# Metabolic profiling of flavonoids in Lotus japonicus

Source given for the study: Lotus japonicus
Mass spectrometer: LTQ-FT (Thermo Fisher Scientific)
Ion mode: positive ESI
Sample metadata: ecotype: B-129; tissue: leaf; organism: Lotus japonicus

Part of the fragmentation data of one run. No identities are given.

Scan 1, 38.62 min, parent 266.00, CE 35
```
249.06 : 100
```

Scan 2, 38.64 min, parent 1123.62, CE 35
```
994.65 : 8
995.66 : 4
1037.68 : 5
1065.68 : 100
1066.66 : 59
1067.62 : 17
1095.69 : 5
1105.63 : 22
1106.67 : 14
1107.70 : 5
```

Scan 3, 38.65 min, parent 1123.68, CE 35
```
994.59 : 8
995.54 : 4
1037.67 : 3
1065.63 : 100
1066.66 : 67
1067.68 : 18
1095.71 : 3
1105.64 : 24
1106.71 : 15
1107.80 : 6
```

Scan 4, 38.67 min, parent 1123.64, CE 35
```
994.59 : 6
995.54 : 4
1037.62 : 3
1065.62 : 100
1066.61 : 55
1067.63 : 18
1105.66 : 22
1106.65 : 14
1107.67 : 4
```

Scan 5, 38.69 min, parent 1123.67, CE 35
```
994.66 : 6
995.59 : 4
1037.63 : 3
1038.60 : 3
1065.60 : 100
1066.58 : 60
1067.62 : 16
1095.55 : 3
1105.64 : 22
1106.64 : 15
1107.62 : 5
```

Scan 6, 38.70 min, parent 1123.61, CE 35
```
994.60 : 9
995.58 : 4
1037.66 : 4
1065.66 : 100
1066.65 : 62
1067.77 : 18
1095.53 : 4
1105.69 : 26
1106.71 : 11
1107.78 : 5
```

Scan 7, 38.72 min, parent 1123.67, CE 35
```
994.54 : 7
995.56 : 5
1065.61 : 100
1066.67 : 66
1067.78 : 16
1105.66 : 23
1106.66 : 15
1107.74 : 5
```

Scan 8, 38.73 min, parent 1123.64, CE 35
```
994.55 : 6
995.65 : 5
1037.67 : 3
1065.62 : 100
1066.62 : 60
1067.70 : 21
1105.61 : 24
1106.64 : 15
1107.66 : 5
```

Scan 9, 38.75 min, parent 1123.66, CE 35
```
994.58 : 9
995.56 : 4
1065.62 : 100
1066.60 : 63
1067.59 : 19
1095.69 : 4
1105.65 : 23
1106.66 : 17
1107.68 : 5
```

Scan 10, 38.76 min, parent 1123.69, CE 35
```
994.52 : 7
995.58 : 4
1037.63 : 4
1065.63 : 100
1066.64 : 60
1067.72 : 22
1095.63 : 4
1105.60 : 22
1106.62 : 15
1107.73 : 5
```

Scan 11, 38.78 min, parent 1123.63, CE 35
```
994.54 : 7
995.55 : 4
1037.57 : 3
1065.63 : 100
1066.63 : 54
1067.62 : 19
1095.62 : 3
1105.66 : 24
1106.64 : 13
1107.64 : 5
```

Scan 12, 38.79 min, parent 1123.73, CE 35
```
994.55 : 7
995.50 : 4
1037.65 : 4
1065.63 : 100
1066.64 : 63
1067.72 : 20
1105.66 : 21
1106.68 : 16
1107.77 : 5
```

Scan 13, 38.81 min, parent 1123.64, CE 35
```
863.37 : 3
994.56 : 7
995.55 : 4
1037.58 : 4
1065.57 : 100
1066.62 : 67
1067.63 : 19
1095.56 : 3
1105.60 : 23
1106.71 : 15
1107.72 : 4
```

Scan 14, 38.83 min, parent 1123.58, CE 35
```
994.57 : 8
995.60 : 4
1037.54 : 4
1065.58 : 100
1066.62 : 63
1067.59 : 18
1095.59 : 3
1105.62 : 25
1106.66 : 15
1107.75 : 6
```

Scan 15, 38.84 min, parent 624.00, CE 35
```
311.21 : 10
323.20 : 7
505.07 : 4
506.79 : 3
523.13 : 15
541.09 : 15
559.08 : 74
588.92 : 100
589.96 : 3
```

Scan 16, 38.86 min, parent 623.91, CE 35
```
311.28 : 13
323.18 : 9
325.16 : 4
506.72 : 6
523.09 : 16
541.13 : 19
559.11 : 84
588.48 : 20
589.10 : 100
```

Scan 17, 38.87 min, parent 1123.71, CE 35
```
994.60 : 8
995.66 : 4
1037.56 : 4
1065.62 : 100
1066.61 : 61
1067.64 : 21
1095.66 : 3
1105.65 : 23
1106.62 : 17
1107.69 : 4
```

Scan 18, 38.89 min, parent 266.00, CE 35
```
249.03 : 100
```

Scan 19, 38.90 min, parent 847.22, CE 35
```
449.95 : 15
554.80 : 17
636.64 : 25
649.13 : 15
706.15 : 19
729.68 : 14
774.56 : 17
779.22 : 12
792.81 : 12
795.04 : 14
795.76 : 18
806.17 : 25
808.53 : 26
819.61 : 15
820.51 : 15
821.96 : 22
827.23 : 13
828.59 : 50
830.44 : 38
831.22 : 35
832.92 : 100
834.37 : 48
```

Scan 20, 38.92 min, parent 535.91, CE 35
```
325.20 : 7
343.01 : 28
501.14 : 26
518.79 : 100
```

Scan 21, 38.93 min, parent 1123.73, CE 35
```
863.44 : 4
994.62 : 5
995.62 : 4
1065.66 : 100
1066.64 : 57
1067.71 : 19
1095.61 : 3
1105.68 : 22
1106.70 : 14
1107.68 : 4
```

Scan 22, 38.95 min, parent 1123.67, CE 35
```
863.47 : 4
994.53 : 8
995.62 : 4
1037.68 : 4
1065.59 : 100
1066.62 : 65
1067.69 : 23
1095.57 : 3
1105.64 : 25
1106.61 : 15
1107.76 : 6
```

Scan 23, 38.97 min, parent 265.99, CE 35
```
249.10 : 100
```

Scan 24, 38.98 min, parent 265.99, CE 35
```
249.00 : 100
```

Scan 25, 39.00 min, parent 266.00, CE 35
```
249.17 : 100
```

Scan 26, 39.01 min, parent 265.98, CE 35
```
249.01 : 100
```

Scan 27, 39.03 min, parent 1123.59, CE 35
```
994.56 : 7
995.57 : 4
1065.66 : 100
1066.64 : 60
1067.62 : 15
1095.65 : 4
1105.66 : 21
1106.64 : 13
1107.70 : 5
```

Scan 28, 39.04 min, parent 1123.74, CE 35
```
994.75 : 5
995.64 : 4
1065.60 : 100
1066.60 : 63
1067.58 : 19
1095.66 : 4
1105.63 : 23
1106.65 : 16
1107.76 : 5
```

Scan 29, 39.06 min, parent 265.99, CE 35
```
248.60 : 9
249.20 : 100
```

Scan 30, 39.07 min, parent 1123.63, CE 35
```
994.59 : 7
995.62 : 4
1037.61 : 3
1065.57 : 100
1066.62 : 64
1067.62 : 19
1095.60 : 3
1105.62 : 26
1106.66 : 14
1107.62 : 5
```
